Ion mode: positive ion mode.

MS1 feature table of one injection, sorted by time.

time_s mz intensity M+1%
774 487.341 6.8e1 -
774 634.434 6.8e1 -
774 767.453 5.7e1 -
774 909.418 5.4e1 -
774 641.431 1.6e2 50
774 861.474 1.3e2 -
774 561.369 6.8e1 -
774 497.314 6.8e1 -
774 377.150 5.9e1 -
774 721.417 5.0e1 -
775 503.337 9.7e1 -
775 821.445 9.0e1 -
775 875.486 8.8e1 -
775 732.395 8.5e1 60
775 617.412 7.7e1 -
775 637.256 7.6e1 -
775 638.270 7.0e1 -
775 909.533 5.7e1 -
775 690.401 5.4e1 -
775 471.196 5.4e1 -
775 439.202 5.0e1 -
775 825.492 1.4e2 -
775 461.317 8.8e1 -
775 546.389 8.3e1 -
775 859.464 8.1e1 -
775 837.456 7.4e1 -
775 748.387 6.6e1 -
775 639.408 5.7e1 -
775 551.351 5.3e1 -
775 619.349 5.1e1 -
776 383.155 9.9e1 -
776 575.389 8.5e1 -
776 600.419 8.4e1 -
776 751.317 8.2e1 -
776 426.187 7.2e1 -
776 744.471 6.4e1 -
776 646.432 5.8e1 -
776 649.401 5.1e1 -
776 615.416 1.3e2 -
776 895.426 8.1e1 -
776 807.441 7.4e1 -
776 769.324 7.0e1 -
776 878.486 6.9e1 -
776 140.995 6.9e1 -
776 727.444 6.1e1 -
776 811.338 5.2e1 -
776 409.184 5.0e1 -
777 799.464 7.9e1 54
777 691.398 7.7e1 -
777 665.385 6.0e1 -
777 813.450 1.6e2 -
777 501.331 8.4e1 -
777 735.320 6.4e1 -
777 729.379 5.1e1 -
778 530.352 1.2e2 -
778 417.185 9.1e1 43
778 769.306 7.5e1 -
778 657.447 7.3e1 -
778 839.520 7.0e1 -
778 434.195 6.8e1 -
778 675.395 5.0e1 -
778 782.351 4.8e1 -
778 383.158 1.0e2 45
778 811.489 9.8e1 -
778 772.375 8.2e1 -
778 822.441 7.7e1 -
778 534.343 5.4e1 -
778 633.409 5.2e1 -
779 731.389 1.6e2 56
779 678.401 1.4e2 -
779 854.524 9.1e1 -
779 740.445 7.9e1 -
779 527.238 7.3e1 -
779 487.333 6.1e1 -
779 502.356 9.8e1 -
779 695.387 7.2e1 -
779 771.367 6.9e1 -
779 899.392 6.0e1 -
779 458.343 5.9e1 -
779 911.532 5.7e1 -
779 485.328 5.4e1 -
780 893.495 8.5e1 -
780 425.691 6.8e1 -
780 705.262 5.6e1 -
780 810.495 1.6e2 -
780 416.184 1.2e2 51
780 825.504 1.2e2 -
780 637.258 7.8e1 -
780 705.407 7.7e1 -
780 646.421 7.0e1 -
780 779.385 6.9e1 -
780 368.156 5.9e1 -
780 377.155 5.3e1 -
780 727.432 5.1e1 -
781 838.515 1.5e2 -
781 530.363 9.4e1 -
781 527.242 8.8e1 -
781 663.382 8.0e1 -
781 779.373 6.6e1 -
781 802.451 5.8e1 -
781 675.262 5.5e1 -
781 486.365 5.0e1 -
781 417.683 4.9e1 -
781 533.339 1.4e2 -
781 869.404 7.4e1 -
781 785.477 6.8e1 -
781 483.258 6.3e1 -
781 749.395 4.8e1 -
782 425.190 1.5e2 -
782 819.452 9.6e1 -
782 765.351 5.5e1 -
782 691.270 5.0e1 -
782 643.404 8.2e1 -
782 177.053 6.9e1 -
782 695.376 6.5e1 -
782 855.523 4.9e1 -
782 376.649 4.9e1 -
783 580.399 6.6e1 -
783 528.238 5.5e1 50
783 800.462 5.5e1 -
783 687.270 5.4e1 -
783 691.285 5.2e1 -
783 891.492 7.7e1 -
783 827.506 7.0e1 -
783 425.690 6.9e1 -
783 862.467 5.5e1 -
784 409.270 1.2e2 -
784 867.406 1.1e2 -
784 435.262 7.4e1 -
784 500.344 6.8e1 -
784 795.416 5.9e1 -
784 485.327 5.8e1 -
784 703.275 5.2e1 -
784 424.197 8.0e1 -
784 822.428 7.6e1 -
784 814.430 6.6e1 -
784 634.426 6.4e1 -
784 367.145 5.3e1 -
784 895.543 4.9e1 -
785 579.397 1.5e2 -
785 813.449 1.2e2 -
785 854.510 1.0e2 -
785 623.285 9.5e1 -
785 408.187 8.4e1 -
785 426.186 8.1e1 -
785 823.419 6.9e1 -
785 841.523 6.8e1 -
785 675.293 6.3e1 -
785 695.389 6.2e1 -
785 764.373 5.7e1 -
785 816.451 1.9e2 -
785 579.392 1.7e2 -
785 835.464 1.4e2 61
785 826.507 1.4e2 -
785 851.431 1.3e2 60
785 818.466 1.3e2 -
785 886.540 7.3e1 -
785 500.335 6.6e1 -
785 419.273 6.5e1 -
785 518.352 6.4e1 -
785 735.325 6.2e1 -
785 475.304 5.1e1 -
786 865.435 1.2e2 -
786 769.321 8.7e1 -
786 859.472 8.0e1 -
786 808.477 6.7e1 -
786 527.331 6.6e1 -
786 903.386 6.3e1 -
786 590.419 6.0e1 -
786 823.404 5.4e1 -
786 234.095 4.9e1 -
786 758.448 2.0e2 -
786 631.414 1.2e2 -
786 925.547 1.2e2 -
786 821.429 1.1e2 -
786 502.363 9.3e1 -
786 546.384 8.3e1 -
786 543.355 7.6e1 -
786 497.313 7.1e1 -
786 692.414 6.3e1 -
786 632.408 5.8e1 -
786 642.292 5.3e1 -
786 913.546 5.2e1 -
786 369.142 4.8e1 -
787 850.443 1.6e2 -
787 837.441 1.0e2 54
787 820.454 8.9e1 -
787 753.298 8.4e1 -
787 836.447 8.2e1 -
787 872.538 7.9e1 -
787 875.474 7.3e1 -
787 634.437 7.2e1 -
787 779.385 7.1e1 -
787 855.506 6.7e1 -
787 795.385 6.3e1 -
787 551.358 5.3e1 -
787 897.400 5.0e1 -
787 678.391 1.3e2 -
787 881.416 1.3e2 51
787 761.419 1.3e2 -
